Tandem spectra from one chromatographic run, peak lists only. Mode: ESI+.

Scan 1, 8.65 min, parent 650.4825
strong (>30%): 184.075
medium (5-30%): 101.061 137.010 175.134 185.077 339.228 647.464 648.614
weak (<5%): 115.076 149.050 153.010 186.081 223.093 648.472

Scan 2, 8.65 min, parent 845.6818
strong (>30%): 184.075 497.384 843.599 845.673
medium (5-30%): 175.134 185.077 233.177 369.280 498.386 511.362 515.426 830.557 841.646 842.581

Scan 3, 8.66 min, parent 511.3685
strong (>30%): 511.364
medium (5-30%): 509.348
weak (<5%): 83.087 95.087 97.101 121.015 123.118 137.011 139.006 153.009 155.023 163.149 171.015 268.268

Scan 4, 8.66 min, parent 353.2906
strong (>30%): 61.012 75.027 97.048 99.064 101.043 113.079 117.075
medium (5-30%): 77.006 85.048 100.067 111.063 115.058 127.095 129.077

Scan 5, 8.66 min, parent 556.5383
strong (>30%): 252.270 266.285 270.281 284.297 553.376 554.379
medium (5-30%): 83.086 109.101 111.119 253.273 285.302 520.510 538.522 556.540

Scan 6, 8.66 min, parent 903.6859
strong (>30%): 429.285 497.384 498.386
medium (5-30%): 184.075 430.286 431.286 431.319 431.345 499.384 511.362
weak (<5%): 117.092 500.384 512.362 513.377

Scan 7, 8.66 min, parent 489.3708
strong (>30%): 121.014 137.010 153.006
medium (5-30%): 118.999 138.009 139.007 155.019 171.014 173.012 203.095 205.109 221.105 239.116 487.378

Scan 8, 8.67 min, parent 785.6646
strong (>30%): 184.075
medium (5-30%): 115.076 117.092 133.088 175.134 177.114 233.179 449.294 769.682 782.564 783.570 783.654 785.653
weak (<5%): 89.061

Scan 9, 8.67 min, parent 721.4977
strong (>30%): 184.075 721.490
medium (5-30%): 89.060 115.076 117.093 121.015 133.087 146.096 175.133 177.115 205.109 475.402 718.501 719.482

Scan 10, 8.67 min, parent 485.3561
strong (>30%): 137.010 153.005 171.016
medium (5-30%): 118.999 121.016 134.994 139.005 155.002 155.020 221.105 239.115 323.236 469.359 485.358

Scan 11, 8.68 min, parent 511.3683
strong (>30%): 511.362
medium (5-30%): 509.349
weak (<5%): 83.086 85.102 97.103 109.101 121.016 121.105 123.045 135.117 137.010 153.004 171.017 268.265

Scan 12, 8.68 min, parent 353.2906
strong (>30%): 61.011 75.027 85.048 97.047 99.064 101.044 113.080
medium (5-30%): 71.087 77.005 95.086 111.063 115.058 117.074 131.092

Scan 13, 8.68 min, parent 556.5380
strong (>30%): 252.270 266.286 270.283 284.299 554.373 556.532
medium (5-30%): 83.088 253.272 266.250 267.291 271.285 538.517 539.519 553.383

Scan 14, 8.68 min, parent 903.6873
strong (>30%): 429.286 497.384 498.387
medium (5-30%): 184.075 430.288 431.286 431.313 431.347 499.388 511.364
weak (<5%): 427.314 433.330 512.368 513.371

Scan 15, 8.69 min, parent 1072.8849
strong (>30%): 496.362 1072.873
medium (5-30%): 117.090 175.134 497.365 498.359 511.364 525.349 583.398 585.419 597.462 665.578 666.573 1070.850

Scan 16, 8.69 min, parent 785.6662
strong (>30%): 184.075
medium (5-30%): 89.061 101.062 117.093 133.088 166.093 175.136 177.112 188.102 233.178 782.568 783.577 783.659 785.659

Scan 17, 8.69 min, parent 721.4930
strong (>30%): 117.093 133.089 184.074 721.489
medium (5-30%): 89.060 101.062 124.082 131.071 144.077 146.094 391.310 457.387 475.405 719.480

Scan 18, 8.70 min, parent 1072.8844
strong (>30%): 496.359 497.361 1072.873
medium (5-30%): 177.113 498.363 569.432 581.393 595.447 600.449 665.575 666.577 1070.853
weak (<5%): 511.356 643.594

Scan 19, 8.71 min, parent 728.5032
strong (>30%): 117.092 133.088 175.135 184.075 475.403 476.403 725.510 726.515 728.500
medium (5-30%): 89.061 124.083 177.113 477.406 726.610

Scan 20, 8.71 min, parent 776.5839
strong (>30%): 117.092 184.076 772.679 774.563 776.583
medium (5-30%): 115.077 124.084 133.088 175.134 177.115 233.178 497.380 758.568 773.679

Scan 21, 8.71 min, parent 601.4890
strong (>30%): 179.002 598.571 599.384 599.444 601.483
medium (5-30%): 164.987 180.982 194.999 197.019 229.002 309.208 580.558 598.408 599.565

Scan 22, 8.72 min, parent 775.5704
strong (>30%): 117.092 175.135 184.075 771.678 772.679 775.567
medium (5-30%): 89.060 133.087 177.114 186.125 233.176 772.552 773.550 773.669

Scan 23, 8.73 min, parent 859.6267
strong (>30%): 184.076
medium (5-30%): 117.093 133.087 185.078 388.354 389.306 497.384 498.388 499.381 857.600 859.614
weak (<5%): 115.077 381.304 387.329

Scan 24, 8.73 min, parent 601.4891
strong (>30%): 179.003 598.573 599.433 599.463
medium (5-30%): 164.985 195.000 229.004 249.081 281.109 580.563 598.398 598.521 598.894 599.562

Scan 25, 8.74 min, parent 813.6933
strong (>30%): 184.075
medium (5-30%): 81.032 117.091 133.088 175.137 185.078 233.177 769.681 770.677 771.677 798.564 810.516 811.674 813.688

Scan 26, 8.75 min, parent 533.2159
strong (>30%): 193.019 207.034 223.066 225.045 267.038 281.053 283.033 285.046 293.144 299.064 355.074
medium (5-30%): 211.027 227.024 294.146

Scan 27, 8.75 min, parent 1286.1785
strong (>30%): 643.590 644.591 937.861
medium (5-30%): 625.580 626.581 645.592 938.862 939.869
weak (<5%): 646.600 940.871 1250.160 1251.144 1252.161 1253.132

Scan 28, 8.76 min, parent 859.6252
strong (>30%): 184.075
medium (5-30%): 117.091 133.088 185.078 389.341 390.333 497.381 498.386 857.598 859.619
weak (<5%): 115.076 389.299 499.381 856.573

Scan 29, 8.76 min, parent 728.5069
strong (>30%): 117.093 133.087 175.135 184.075 475.401 476.405 725.516 726.514 728.497
medium (5-30%): 177.115 233.179 457.394 725.607 726.600

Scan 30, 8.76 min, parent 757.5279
strong (>30%): 184.075
medium (5-30%): 89.060 117.092 133.088 175.136 177.115 185.080 233.178 755.487 757.522
weak (<5%): 102.068 115.078 166.091 221.140

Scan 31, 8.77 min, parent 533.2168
strong (>30%): 193.019 207.036 223.066 225.046 267.037 281.053 283.034 285.047 293.144 299.064
medium (5-30%): 211.029 227.025 267.001 294.147

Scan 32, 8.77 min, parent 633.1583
strong (>30%): 633.152
medium (5-30%): 184.076 355.073 357.072
weak (<5%): 223.066 224.065 225.066 283.050 356.070 358.074 359.067 373.098 630.455 631.465

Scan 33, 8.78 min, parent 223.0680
strong (>30%): 191.003 207.035 209.014
medium (5-30%): 73.048 119.000 133.015 137.009 151.024 192.004 192.999 196.976 208.034 210.016 211.012

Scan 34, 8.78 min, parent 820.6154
strong (>30%): 184.075
medium (5-30%): 185.079 816.576 817.579 818.588 820.607
weak (<5%): 89.062 115.079 117.092 133.086 144.079 175.135 233.177 497.384

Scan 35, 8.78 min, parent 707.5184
strong (>30%): 184.075 707.510
medium (5-30%): 89.061 102.069 115.077 117.092 133.089 175.133 177.113 185.077 233.178 704.498 705.474 705.527

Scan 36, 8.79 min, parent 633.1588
strong (>30%): 633.152
medium (5-30%): 357.070
weak (<5%): 73.048 223.067 224.067 225.062 283.052 299.062 301.061 355.073 356.073 358.071 373.104 431.088

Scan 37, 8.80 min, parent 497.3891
strong (>30%): 121.015 137.010 153.005 497.385
medium (5-30%): 122.015 123.013 138.009 139.008 155.020 171.015 205.109 221.104 223.118 254.251

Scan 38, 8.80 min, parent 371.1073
strong (>30%): 73.048 267.002 268.982 281.053 285.012 299.063
medium (5-30%): 149.047 250.968 265.021 268.002 282.054 283.036 286.013 287.011

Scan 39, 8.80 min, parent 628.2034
strong (>30%): 223.066 355.072 356.072
medium (5-30%): 121.015 225.046 267.002 281.054 285.012 299.064 341.020 357.070 359.032 371.102 372.104

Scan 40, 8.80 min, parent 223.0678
strong (>30%): 191.003 207.034 209.014
medium (5-30%): 73.048 118.998 133.015 137.010 151.026 162.971 192.003 193.001 208.035 210.014 211.012

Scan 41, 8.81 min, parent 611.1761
strong (>30%): 223.066 355.072 356.072
medium (5-30%): 73.048 225.046 267.001 281.053 285.012 299.065 341.020 357.070 359.032 371.103 372.104

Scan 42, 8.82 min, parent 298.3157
strong (>30%): 298.313
medium (5-30%): 74.061 256.302
weak (<5%): 71.086 75.065 85.102 102.094 116.107 225.046 248.990 257.305 265.022 267.003 283.042

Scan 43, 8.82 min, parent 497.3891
strong (>30%): 121.015 137.010 153.005 497.383
medium (5-30%): 122.015 123.010 139.006 154.007 155.021 171.016 205.109 221.105 223.119 254.247

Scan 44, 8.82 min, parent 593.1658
strong (>30%): 73.048 221.086 267.002 285.013 298.313 299.065 355.072 356.072
medium (5-30%): 147.068 149.046 239.096 281.054 357.070 400.986

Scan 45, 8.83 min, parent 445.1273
strong (>30%): 73.048 147.067 149.046 225.045 324.988 341.018 359.032
medium (5-30%): 148.068 167.057 207.035 226.048 342.020 343.009 360.035

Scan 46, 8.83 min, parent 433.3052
strong (>30%): 164.987 179.003 194.998
medium (5-30%): 180.003 180.984 195.998 196.979 197.013 198.993 210.993 213.009 214.988 229.005 249.082

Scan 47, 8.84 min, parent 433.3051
strong (>30%): 164.987 179.003 180.982 194.997 197.014
medium (5-30%): 165.988 180.003 198.992 210.992 213.009 214.989 229.004 249.082 253.022

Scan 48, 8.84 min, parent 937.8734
strong (>30%): 937.865
weak (<5%): 117.092 179.001 435.283 449.292 459.346 459.386 460.354 461.366 463.369 497.380 511.362 933.594 935.617

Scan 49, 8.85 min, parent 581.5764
strong (>30%): 77.006 253.290 280.303 329.291 581.571
medium (5-30%): 95.017 99.064 113.080 117.074 295.279 298.314 330.292 331.302 579.440

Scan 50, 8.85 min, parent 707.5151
strong (>30%): 184.075 707.509
medium (5-30%): 80.056 89.060 115.076 117.092 133.087 175.136 185.079 331.306 522.916 704.504 705.201 705.493

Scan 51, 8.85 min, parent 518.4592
strong (>30%): 121.015 137.011 153.005 518.458
medium (5-30%): 122.015 155.019 171.014 205.110 223.120 239.116 457.388 475.403 515.409 516.401

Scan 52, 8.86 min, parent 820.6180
strong (>30%): 184.075
medium (5-30%): 117.091 185.079 816.574 817.578 818.591 820.610
weak (<5%): 115.075 133.087 177.114 186.079 233.178 497.384 580.549

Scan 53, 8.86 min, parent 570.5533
strong (>30%): 266.286 284.297
medium (5-30%): 95.087 109.103 264.268 267.290 280.306 285.299 298.313 326.277 552.536 567.390 568.399 570.546

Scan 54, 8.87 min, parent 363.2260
strong (>30%): 179.002 193.018 194.997 209.013 211.029 229.005
medium (5-30%): 180.000 193.056 194.020 197.010 210.995 212.027 213.010 227.023

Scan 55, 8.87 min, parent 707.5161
strong (>30%): 184.075 707.509
medium (5-30%): 87.045 89.061 102.068 117.091 133.085 175.134 177.113 185.079 233.177 705.207 705.449 705.495

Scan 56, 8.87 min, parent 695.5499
strong (>30%): 693.530 695.543
medium (5-30%): 89.060 117.092 133.086 177.113 184.075 691.963 692.485 692.526 693.457
weak (<5%): 101.061 137.011 175.137

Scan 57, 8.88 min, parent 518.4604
strong (>30%): 121.015 137.010 153.005 515.405 518.456
medium (5-30%): 119.001 123.012 138.008 171.016 205.109 221.104 223.124 475.402 516.415

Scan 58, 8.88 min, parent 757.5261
strong (>30%): 184.075
medium (5-30%): 117.092 133.087 166.092 175.135 185.079 233.175 757.522
weak (<5%): 115.078 124.082 177.114 215.148 755.492 755.556

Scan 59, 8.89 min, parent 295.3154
strong (>30%): 74.061 193.018 256.302
medium (5-30%): 71.086 97.102 191.003 194.021 194.994 207.032 209.016 225.044 227.025 267.002 295.313

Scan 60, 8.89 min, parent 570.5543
strong (>30%): 266.286 284.298
medium (5-30%): 83.086 95.087 109.103 267.288 280.263 280.303 285.300 298.316 534.531 552.544 567.426 568.428

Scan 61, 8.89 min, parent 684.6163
strong (>30%): 353.287 407.302
medium (5-30%): 121.015 137.010 153.004 354.288 389.292 391.307 408.308 409.305 643.587 681.491 681.562 684.613

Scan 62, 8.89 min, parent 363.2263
strong (>30%): 179.002 193.018 194.998 211.030 227.025
medium (5-30%): 180.004 194.016 197.012 209.013 209.050 210.991 213.029 228.028 229.005

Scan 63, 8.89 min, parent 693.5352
strong (>30%): 693.529
medium (5-30%): 89.060 117.092 133.087 175.133 184.075 691.467 691.509 691.965
weak (<5%): 87.044 101.060 115.078 690.433 690.520

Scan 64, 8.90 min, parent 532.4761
strong (>30%): 532.473
medium (5-30%): 121.015 137.009 179.004 213.011 214.987 239.114 265.145 269.285 529.355 529.396 529.432 530.357 530.419

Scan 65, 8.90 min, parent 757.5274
strong (>30%): 184.075
medium (5-30%): 117.092 133.088 166.092 175.134 233.175 755.506 757.521
weak (<5%): 89.061 115.076 177.113 186.126 188.104 754.541

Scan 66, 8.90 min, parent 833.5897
strong (>30%): 117.093 175.136 184.075 497.382 814.564 830.560
medium (5-30%): 101.062 133.087 499.385 815.572 829.620 830.625 831.549 831.641

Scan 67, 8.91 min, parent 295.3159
strong (>30%): 74.061 256.305
medium (5-30%): 67.055 71.066 95.085 97.065 191.001 193.017 207.035 209.011 211.027 225.047 227.023 254.285

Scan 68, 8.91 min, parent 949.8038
strong (>30%): 457.392 475.402 476.404
medium (5-30%): 458.393 477.403 601.489 602.491 769.676 770.677
weak (<5%): 391.307 459.392 511.363 603.488 771.682

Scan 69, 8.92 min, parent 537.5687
strong (>30%): 97.103 111.117 269.286
medium (5-30%): 69.072 71.086 83.087 85.103 109.105 121.016 125.133 137.011 264.270 270.288 535.367

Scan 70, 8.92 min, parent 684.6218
strong (>30%): 137.010 153.005 389.294 407.302 408.303
medium (5-30%): 117.092 155.019 171.016 391.305 409.301 667.590 681.482 682.595 684.619

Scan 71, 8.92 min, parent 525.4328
strong (>30%): 507.418 508.421 525.427
medium (5-30%): 121.015 137.009 271.132 439.320 509.409 510.403 511.398 522.602 523.601
weak (<5%): 153.005 272.134

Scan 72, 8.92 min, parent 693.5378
strong (>30%): 693.529
medium (5-30%): 89.060 117.092 133.088 184.075 690.464 690.513 691.471 691.974
weak (<5%): 175.134 177.114 233.177 291.218 407.303

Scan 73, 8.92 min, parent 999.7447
strong (>30%): 511.363 512.366
medium (5-30%): 513.369
weak (<5%): 497.382 509.350 510.355 514.376 515.378 518.463 525.340 525.409 527.361 529.428 997.701

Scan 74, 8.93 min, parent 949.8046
strong (>30%): 457.391 475.401 476.404
medium (5-30%): 391.309 458.393 459.393 477.404 601.488 602.490 769.675 770.678
weak (<5%): 205.109 478.405 511.363

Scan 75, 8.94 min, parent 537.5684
strong (>30%): 269.285
medium (5-30%): 69.071 83.086 97.102 111.117 121.014 137.009 153.005 196.976 264.269 270.286 535.375 535.420 535.460

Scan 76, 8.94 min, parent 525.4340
strong (>30%): 507.417 508.419 525.429
medium (5-30%): 121.014 135.117 137.011 271.131 439.321 509.410 510.398 511.401 522.596 523.601
weak (<5%): 272.135

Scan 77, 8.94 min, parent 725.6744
strong (>30%): 121.015 184.076 223.121 391.307 457.390 475.401 476.405 723.502 723.587
medium (5-30%): 117.093 137.010 153.004 205.109 722.486

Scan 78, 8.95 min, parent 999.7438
strong (>30%): 511.362 512.365
medium (5-30%): 513.368
weak (<5%): 184.076 509.345 514.374 515.378 525.343 525.412 526.415 527.362 528.371 997.703

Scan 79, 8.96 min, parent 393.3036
strong (>30%): 149.024 393.299
medium (5-30%): 109.101 184.075 281.175
weak (<5%): 81.070 109.030 157.015 172.066 249.110 354.374 379.310 391.405

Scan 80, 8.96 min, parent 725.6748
strong (>30%): 121.015 184.075 205.109 391.308 457.390 475.401 476.404 722.492 723.501 723.589
medium (5-30%): 137.010 153.005 223.120 458.394

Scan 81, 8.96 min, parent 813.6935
strong (>30%): 184.075
medium (5-30%): 185.079 393.299 811.669 813.682
weak (<5%): 115.077 117.092 133.087 175.135 186.124 441.302 445.367 811.531 811.601

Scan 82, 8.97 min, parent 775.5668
strong (>30%): 184.075 775.570
medium (5-30%): 117.092 133.087 175.135 177.114 186.125 233.177 393.299 771.674 772.021 772.539 772.673 773.587

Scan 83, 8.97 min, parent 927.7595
strong (>30%): 433.300 434.302 511.363
medium (5-30%): 184.078 435.298 512.366 513.370 556.525 601.492 677.484 769.674 846.680 911.717 912.724

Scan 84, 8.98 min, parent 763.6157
strong (>30%): 184.075 393.300
medium (5-30%): 185.078 394.303 760.585
weak (<5%): 86.097 89.062 115.078 117.092 133.088 175.132 186.081 395.306 761.588

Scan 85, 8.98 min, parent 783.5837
strong (>30%): 184.075 393.300 413.268
medium (5-30%): 394.304 414.272
weak (<5%): 117.093 125.000 133.087 175.135 185.077 301.143 395.307 415.273 781.180

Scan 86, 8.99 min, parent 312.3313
strong (>30%): 312.327
medium (5-30%): 69.072 71.086 83.087 135.117 310.314
weak (<5%): 60.045 85.103 97.102 118.980 149.133

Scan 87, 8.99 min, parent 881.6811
strong (>30%): 511.362 512.367
medium (5-30%): 117.092 184.076 393.299 413.268 475.402 476.406 509.350 513.370 514.371 879.594
weak (<5%): 175.136 405.336

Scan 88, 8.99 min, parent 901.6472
strong (>30%): 511.362 512.367
medium (5-30%): 184.075 413.269 513.369 514.371
weak (<5%): 393.304 414.277 509.350 510.351 515.374 527.351 532.478 899.633

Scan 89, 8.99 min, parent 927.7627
strong (>30%): 433.302 434.301 511.367 539.393 601.489
medium (5-30%): 435.302 512.370 513.376 540.394 677.491 678.486 769.677 911.718 912.727

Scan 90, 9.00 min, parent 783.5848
strong (>30%): 184.075 393.300 413.268
medium (5-30%): 394.303 414.272
weak (<5%): 101.061 117.091 133.087 175.135 185.078 233.177 301.140 395.306 781.191

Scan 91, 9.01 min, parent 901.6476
strong (>30%): 511.362 512.363
medium (5-30%): 184.075 413.268 513.368 514.373
weak (<5%): 117.092 406.270 414.275 429.328 509.346 510.349 515.375 532.474

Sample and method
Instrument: maXis
This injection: run type: blank
Project: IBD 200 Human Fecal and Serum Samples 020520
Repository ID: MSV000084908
